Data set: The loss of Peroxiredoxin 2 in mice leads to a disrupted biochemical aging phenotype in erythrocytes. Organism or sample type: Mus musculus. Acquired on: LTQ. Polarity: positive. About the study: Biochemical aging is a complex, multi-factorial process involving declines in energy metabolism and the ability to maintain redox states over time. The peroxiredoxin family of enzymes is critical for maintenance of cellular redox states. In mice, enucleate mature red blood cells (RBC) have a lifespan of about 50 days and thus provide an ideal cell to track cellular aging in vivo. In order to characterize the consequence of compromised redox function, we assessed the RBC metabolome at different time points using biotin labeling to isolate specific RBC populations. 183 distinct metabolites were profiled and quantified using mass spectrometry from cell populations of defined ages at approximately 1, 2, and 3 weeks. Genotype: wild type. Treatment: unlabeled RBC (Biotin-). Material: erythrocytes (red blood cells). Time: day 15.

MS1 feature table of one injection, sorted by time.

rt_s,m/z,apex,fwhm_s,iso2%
346,137.2,6.6e3,7,-
347,482.0,3.5e4,2,-
347,387.3,2.3e4,11,-
347,872.3,2.0e4,6,-
347,432.3,1.5e4,6,-
347,227.1,1.2e4,4,-
347,560.5,8.0e3,2,-
347,143.2,7.8e3,4,-
347,904.5,7.2e3,9,-
347,369.5,3.9e4,2,-
347,824.5,3.7e4,5,-
347,386.2,2.8e4,5,-
347,835.7,1.8e4,3,-
347,178.2,1.3e4,6,-
347,176.2,1.0e4,10,-
347,884.4,9.5e3,4,-
347,630.5,9.4e3,3,-
347,190.1,9.3e3,12,-
347,557.7,6.3e3,4,-
348,467.1,3.5e4,2,-
348,245.1,1.9e4,9,-
348,496.1,1.9e4,4,-
348,174.2,1.8e4,9,-
348,241.2,1.7e4,5,-
348,860.0,1.4e4,3,-
348,463.7,1.0e4,4,-
348,342.5,9.0e3,2,-
348,608.7,7.8e3,5,-
348,517.8,7.2e3,2,-
348,906.6,6.8e3,5,-
348,526.0,5.5e4,2,-
348,478.1,2.0e4,3,-
348,191.4,1.4e4,4,-
348,341.4,1.3e4,8,-
348,499.2,1.3e4,1,-
348,550.4,1.1e4,4,-
348,578.5,1.1e4,7,-
348,845.0,1.0e4,7,-
348,289.2,9.6e3,4,-
348,219.2,8.6e3,12,-
348,292.2,7.3e3,7,-
348,747.8,6.3e3,3,-
348,853.5,3.1e4,3,-
348,871.5,2.6e4,3,-
348,873.6,9.2e3,4,-
348,752.3,9.0e3,2,-
349,868.2,5.8e4,4,-
349,538.1,2.7e4,4,-
349,871.2,2.5e4,4,-
349,449.8,2.2e4,3,-
349,866.6,1.5e4,6,-
349,502.4,1.4e4,6,-
349,327.3,1.2e4,6,-
349,335.2,1.2e4,5,-
349,162.1,8.7e3,4,-
349,276.2,8.5e3,12,-
349,154.2,7.5e3,5,-
349,638.4,7.5e3,5,-
349,239.2,1.7e4,10,-
349,298.2,1.5e4,5,-
349,131.2,1.2e4,7,-
349,856.5,1.0e4,3,-
349,400.4,1.0e4,3,-
349,878.5,8.4e3,15,-
349,536.4,8.4e3,4,-
349,568.3,8.4e3,6,-
349,145.2,8.0e3,13,-
349,266.2,7.4e3,11,-
350,828.8,2.4e4,3,-
350,172.3,1.9e4,7,-
350,186.2,1.9e4,16,-
350,124.2,1.6e4,6,-
350,183.2,1.6e4,11,-
350,189.2,1.6e4,3,-
350,735.4,1.4e4,4,-
350,748.3,1.1e4,2,-
350,430.9,1.0e4,3,-
350,539.4,9.0e3,3,-
350,507.4,8.7e3,3,-
350,635.4,8.3e3,3,-
350,613.4,7.5e3,2,-
350,185.2,4.2e4,16,-
350,166.1,3.2e4,16,-
350,838.4,2.9e4,13,-
350,197.2,2.8e4,13,-
350,195.0,2.6e4,7,-
350,129.1,2.5e4,11,-
350,434.2,2.0e4,4,-
350,212.1,1.7e4,7,-
350,872.0,1.6e4,3,-
350,308.2,1.5e4,4,-
350,690.0,1.3e4,4,-
350,317.2,1.2e4,3,-
350,529.3,1.1e4,3,-
350,572.2,1.0e4,5,-
350,352.4,9.9e3,10,-
350,543.3,8.8e3,3,-
350,904.8,7.0e3,4,-
350,722.5,6.1e3,6,-
350,897.7,3.7e4,5,-
350,410.4,3.6e4,4,-
350,204.2,3.4e4,15,-
350,477.8,2.6e4,4,-
350,168.1,2.5e4,9,-
350,208.2,2.3e4,9,-
350,882.4,2.0e4,3,-
350,288.1,1.9e4,10,-
350,328.3,1.7e4,3,-
350,889.5,1.6e4,3,-
350,600.4,1.5e4,3,-
350,821.5,1.5e4,3,-
350,442.5,1.5e4,5,-
350,711.4,1.4e4,4,-
350,459.4,1.3e4,4,-
350,220.1,1.3e4,9,-
350,844.6,1.3e4,4,-
350,315.2,1.3e4,7,-
350,642.4,1.2e4,3,-
350,885.6,1.2e4,3,-
350,599.5,1.1e4,2,-
350,605.6,1.1e4,7,-
350,253.2,1.1e4,4,-
350,612.2,1.0e4,9,-
350,717.5,1.0e4,4,-
350,116.2,9.4e3,6,-
350,464.3,8.5e3,2,-
350,118.2,6.2e3,9,-
350,923.4,6.0e3,4,-
351,411.0,5.1e4,6,-
351,374.1,4.7e4,2,-
351,898.2,4.4e4,4,-
351,375.3,3.9e4,2,-
351,897.3,3.2e4,4,-
351,645.8,2.6e4,2,-
351,883.1,1.8e4,5,-
351,243.2,1.5e4,3,-
351,379.3,1.5e4,4,-
351,216.2,1.3e4,11,-
351,672.3,1.3e4,3,-
351,212.3,1.3e4,4,-
351,792.7,1.3e4,4,-
351,163.1,1.1e4,11,-
351,191.2,1.1e4,3,-
351,236.2,1.0e4,4,-
351,888.6,9.5e3,4,-
351,155.1,9.4e3,13,-
351,237.2,9.4e3,8,-
351,647.7,9.0e3,6,-
351,448.2,8.6e3,16,-
351,146.2,8.6e3,5,-
351,864.4,7.8e3,5,-
351,540.2,7.2e3,4,-
351,648.4,6.9e3,5,-
351,284.4,5.5e4,2,17
351,329.4,4.2e4,3,-
351,149.0,3.5e4,11,-
351,838.7,2.6e4,2,-
351,376.3,2.4e4,3,-
351,860.5,2.2e4,6,-
351,554.4,2.1e4,3,-
351,357.2,2.0e4,2,-
351,900.4,1.9e4,5,-
351,224.1,1.9e4,7,-
351,667.6,1.5e4,4,-
351,827.9,1.5e4,2,-
351,306.4,1.5e4,2,-
351,304.2,1.4e4,7,-
351,188.2,1.4e4,4,-
351,433.1,1.4e4,11,-
351,158.2,1.2e4,6,-
351,611.0,1.1e4,4,-
351,610.0,1.0e4,5,-
351,886.3,9.6e3,3,-
351,640.5,9.0e3,4,-
351,342.2,8.8e3,5,-
351,619.6,6.8e3,3,-
352,180.2,5.3e4,8,-
352,418.5,5.0e4,2,-
352,454.0,4.6e4,7,-
352,377.3,2.2e4,19,-
352,229.2,2.2e4,3,-
352,251.2,2.0e4,6,-
352,206.2,1.9e4,16,-
352,822.5,1.8e4,11,-
352,773.4,1.5e4,6,-
352,748.6,1.5e4,2,-
352,902.3,1.5e4,4,-
352,233.2,1.3e4,2,-
352,261.2,1.3e4,4,-
352,153.1,1.3e4,3,-
352,225.2,1.3e4,5,-
352,776.3,1.3e4,2,-
352,231.2,1.2e4,2,-
352,874.2,1.1e4,5,-
352,877.4,1.0e4,6,-
352,250.1,9.7e3,4,-
352,349.3,9.4e3,2,-
352,221.1,8.9e3,4,-
352,247.1,8.8e3,6,-
352,601.4,2.9e4,2,-
352,436.0,2.5e4,5,-
352,579.5,2.4e4,2,-
352,675.4,2.3e4,3,-
352,382.2,2.2e4,11,-
352,280.2,2.1e4,6,-
352,466.3,1.8e4,3,-
352,260.2,1.3e4,4,-
352,303.3,1.2e4,5,-
352,875.5,1.1e4,6,-
352,534.5,9.0e3,5,-
352,248.1,8.7e3,11,-
352,113.1,8.1e3,7,-
352,137.1,7.8e3,8,-
352,506.3,6.2e3,3,-
352,742.7,6.0e3,4,-
352,510.3,2.7e4,3,-
352,482.3,1.8e4,6,-
352,290.1,1.4e4,5,-
352,625.4,1.2e4,3,-
352,930.1,1.1e4,2,-
352,850.7,9.4e3,3,-
352,263.2,7.4e3,9,-
352,424.1,7.2e3,3,-
353,557.5,2.8e4,3,-
353,868.1,1.6e4,2,-
353,820.9,1.5e4,5,-
353,322.7,1.4e4,5,-
353,732.8,1.4e4,2,-
353,358.2,1.3e4,5,-
353,582.4,8.9e3,5,-
353,857.7,7.3e3,4,-
353,772.8,6.1e3,3,-
353,119.0,6.1e3,5,-
353,825.7,2.7e4,4,-
353,503.4,2.6e4,4,-
353,926.5,2.5e4,4,-
353,535.4,1.5e4,2,-
353,226.3,9.2e3,14,-
353,513.2,8.7e3,9,-
353,753.3,8.6e3,4,-
353,515.7,7.9e3,7,-
353,570.7,6.3e3,3,-
354,824.8,2.7e4,4,-
354,422.2,2.5e4,4,-
354,927.2,2.1e4,4,-
354,542.3,1.7e4,3,-
354,432.5,1.6e4,5,-
354,404.3,1.5e4,6,-
354,519.4,1.0e4,5,-
354,543.4,1.0e4,2,-
354,569.5,7.5e3,3,-
354,908.7,7.0e3,5,-
354,905.5,6.0e3,4,-
354,405.5,4.2e4,3,-
354,409.9,2.1e4,5,-
354,403.6,2.0e4,2,-
354,504.5,1.7e4,3,-
354,491.4,1.6e4,5,-
354,464.1,1.4e4,2,-
354,336.5,1.2e4,6,-
354,674.3,1.1e4,4,-
354,127.2,9.8e3,11,-
354,447.4,8.6e3,5,-
354,524.5,8.1e3,5,-
355,387.4,2.6e4,5,-
355,777.7,2.4e4,3,-
355,491.9,2.0e4,2,-
355,911.5,1.5e4,3,-
355,402.5,2.6e4,3,-
355,896.0,1.5e4,5,-
355,430.1,1.1e4,2,-
355,896.5,1.9e4,3,-
355,842.4,1.2e4,5,-
355,277.2,8.7e3,2,-
355,366.6,6.8e3,4,-
356,816.5,5.1e4,6,-
356,205.1,3.9e4,15,-
356,148.4,1.6e4,4,-
356,371.4,1.3e4,3,-
356,476.2,1.2e4,6,-
356,312.1,1.1e4,4,-
356,906.4,9.3e3,3,-
356,958.1,8.6e3,3,-
356,716.3,3.4e4,7,-
356,821.9,1.8e4,3,-
356,184.2,1.8e4,13,-
356,278.3,1.7e4,10,-
356,662.9,1.1e4,3,-
356,477.3,1.0e4,3,-
356,320.5,9.0e3,5,-
356,309.3,8.7e3,3,-
356,248.3,7.5e3,4,-
356,373.4,6.7e3,3,-
356,531.3,6.2e3,2,-
357,940.6,1.6e4,2,-
357,227.2,1.6e4,2,-
357,718.3,1.3e4,4,-
357,345.2,1.1e4,3,-
357,231.2,1.1e4,4,-
357,424.3,7.8e3,2,-
357,475.4,7.0e3,6,-
357,906.0,6.7e3,3,-
357,141.1,6.1e3,4,-
357,410.5,3.4e4,4,-
357,876.8,2.2e4,1,-
357,215.2,1.6e4,6,-
357,285.2,1.4e4,4,-
357,586.4,9.1e3,4,-
357,429.1,8.0e3,4,-
357,835.6,4.4e4,3,-
357,805.6,4.2e4,2,-
357,836.5,4.0e4,3,-
357,470.2,1.7e4,4,-
357,859.1,1.4e4,2,-
357,322.3,1.2e4,4,-
357,178.1,1.2e4,3,-
357,846.7,1.0e4,3,-
357,335.3,9.6e3,2,-
357,230.0,9.3e3,3,-
357,286.3,9.1e3,4,-
357,303.2,8.2e3,4,-
357,262.2,8.1e3,4,-
357,728.7,6.9e3,3,-
357,845.6,6.6e3,4,-
358,168.1,2.2e4,5,-
358,386.3,2.1e4,2,-
358,854.1,2.0e4,2,-
358,435.4,1.9e4,3,-
358,381.7,1.8e4,4,-
358,163.2,1.5e4,2,-
358,774.5,1.4e4,5,-
358,213.1,1.4e4,4,-
358,254.2,1.2e4,14,-
358,463.4,1.1e4,2,-
358,466.2,1.1e4,2,-
358,864.4,8.7e3,3,-
358,194.2,8.0e3,4,-
358,594.8,7.7e3,4,-
358,296.3,7.2e3,4,-
358,732.3,3.4e4,4,-
358,723.5,3.3e4,1,-
358,844.0,1.8e4,4,-
358,876.4,1.6e4,2,-
358,337.1,1.4e4,3,-
358,903.6,1.3e4,4,-
358,734.5,1.1e4,2,-
358,342.3,1.0e4,4,-
358,740.5,9.5e3,2,-
358,291.4,8.9e3,4,-
358,433.4,8.6e3,3,-
359,705.4,4.0e4,4,-
359,733.0,2.7e4,3,-
359,775.8,2.0e4,3,-
359,485.1,1.9e4,3,-
359,925.4,1.5e4,4,-
359,623.4,5.6e4,3,-
359,836.2,4.8e4,3,-
359,833.9,4.0e4,3,-
359,300.2,3.8e4,2,-
359,620.4,3.7e4,2,-
359,525.1,2.9e4,9,-
359,873.2,2.6e4,3,-
359,512.6,2.0e4,3,-
359,564.4,1.8e4,6,-
359,845.0,1.2e4,6,-
360,717.5,5.3e4,2,-
360,797.4,3.5e4,2,-
360,622.3,3.0e4,3,-
360,754.6,2.2e4,3,-
360,772.5,1.9e4,3,-
360,798.6,4.9e4,3,-
360,524.1,4.8e4,4,-
360,722.8,2.2e4,4,-
360,611.5,2.2e4,3,-
361,823.7,4.7e4,3,-
361,874.4,4.0e4,2,-
361,433.4,3.5e4,2,-
361,490.4,2.2e4,3,-
361,712.5,1.9e4,3,-
361,473.4,9.8e3,4,-
361,603.7,3.4e4,2,-
361,832.2,2.2e4,3,-
361,542.4,1.8e4,2,-
361,998.7,1.7e4,2,-
361,682.7,1.6e4,4,-
361,893.7,1.2e4,4,-
361,536.0,6.6e3,4,-
362,456.0,5.8e4,5,-
362,528.8,2.1e4,3,-
362,468.2,1.6e4,3,-
362,460.1,8.9e3,3,-
362,513.3,3.9e4,2,-
362,756.9,2.0e4,3,-
362,517.5,1.9e4,4,-
362,955.5,1.4e4,2,-
362,495.0,2.5e4,6,-
362,662.4,1.8e4,3,-
362,369.3,1.4e4,7,-
362,481.4,9.1e3,3,-
362,137.2,8.3e3,5,-
